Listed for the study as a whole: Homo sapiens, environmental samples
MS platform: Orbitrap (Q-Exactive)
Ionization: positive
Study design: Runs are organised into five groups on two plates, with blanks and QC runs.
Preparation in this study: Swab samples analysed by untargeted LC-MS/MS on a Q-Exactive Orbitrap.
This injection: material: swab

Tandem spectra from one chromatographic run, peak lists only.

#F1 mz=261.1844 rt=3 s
msms <- data.frame(x = c(95.9203, 149.0236, 163.1135, 205.1257, 261.1846),
  abundance = c(2, 18, 4, 13, 100))

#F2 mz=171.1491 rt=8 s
msms <- data.frame(x = c(83.0870, 89.0725, 90.0565, 97.1027, 100.1137, 111.0458, 116.0724, 128.1453, 130.9684, 139.0410, 147.9712, 148.9791, 155.0839, 171.1519),
  abundance = c(15, 68, 9, 4, 19, 8, 18, 10, 4, 12, 5, 15, 5, 100))

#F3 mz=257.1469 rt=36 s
msms <- data.frame(x = c(135.0650, 140.0680, 140.1445, 141.0725, 194.9464, 195.8228, 197.8912, 213.8888, 215.9041, 217.9608, 218.9318, 234.9545, 253.8841, 257.1472),
  abundance = c(1, 100, 2, 3, 2, 2, 11, 2, 8, 3, 1, 7, 9, 10))

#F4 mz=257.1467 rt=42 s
msms <- data.frame(x = c(84.9607, 95.0868, 112.1539, 140.0680, 140.1450, 141.0723, 197.8936, 203.8855, 215.9034, 216.9525, 217.9613, 234.9533, 253.8818, 257.1505),
  abundance = c(2, 2, 2, 100, 10, 5, 2, 2, 2, 2, 2, 5, 4, 10))

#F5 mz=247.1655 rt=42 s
msms <- data.frame(x = c(84.9610, 93.0712, 105.0707, 123.0819, 124.0886, 125.0913, 141.0909, 192.9137, 202.1071, 210.9240, 220.9081, 224.9272, 237.9115, 238.9180),
  abundance = c(27, 16, 6, 15, 86, 7, 32, 25, 100, 14, 7, 58, 9, 11))

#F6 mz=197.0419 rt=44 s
msms <- data.frame(x = c(95.0506, 95.0864, 100.0769, 106.9930, 113.9646, 125.0026, 126.9569, 140.0483, 144.9675, 151.0389, 158.0044, 174.9850, 176.0150, 197.0447),
  abundance = c(16, 12, 16, 7, 7, 32, 14, 28, 15, 25, 18, 100, 8, 33))

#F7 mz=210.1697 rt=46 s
msms <- data.frame(x = c(95.0870, 105.0349, 128.9874, 135.1181, 149.0614, 151.0407, 174.9937, 182.9985, 183.9977, 189.0068, 190.9370, 192.1036, 200.9214, 207.0174),
  abundance = c(18, 20, 9, 8, 23, 19, 19, 9, 8, 100, 8, 10, 31, 100))

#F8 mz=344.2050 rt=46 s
msms <- data.frame(x = c(89.0605, 102.0917, 123.1184, 128.1083, 133.0870, 140.0690, 148.0728, 344.2063),
  abundance = c(7, 100, 21, 5, 4, 5, 4, 47))

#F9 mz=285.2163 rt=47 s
msms <- data.frame(x = c(89.0606, 123.0570, 123.1181, 133.0872, 140.0695, 140.1452, 184.1209, 184.1360, 212.1308, 239.1525, 240.2363, 257.2278, 263.9078, 285.2168),
  abundance = c(5, 4, 5, 4, 3, 13, 3, 12, 5, 4, 12, 3, 6, 100))

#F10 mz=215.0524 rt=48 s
msms <- data.frame(x = c(82.8908, 84.9609, 95.0865, 100.1132, 153.1268, 157.0260, 176.9400, 176.9862, 189.0084, 192.9480, 193.9498, 197.0422, 207.0197, 215.0529),
  abundance = c(5, 20, 7, 11, 5, 67, 20, 6, 10, 42, 34, 39, 8, 100))

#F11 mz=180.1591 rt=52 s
msms <- data.frame(x = c(111.9685, 112.9676, 121.0661, 121.1017, 129.9787, 135.0820, 139.9648, 139.9818, 140.0687, 157.9736, 158.9747, 163.0770, 174.9848, 176.9818),
  abundance = c(100, 12, 17, 8, 38, 15, 20, 47, 10, 22, 7, 12, 90, 7))

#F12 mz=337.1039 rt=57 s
msms <- data.frame(x = c(76.1593, 80.2315, 81.6864, 178.6089, 235.7950, 315.8903, 337.1038),
  abundance = c(8, 5, 6, 6, 6, 11, 100))
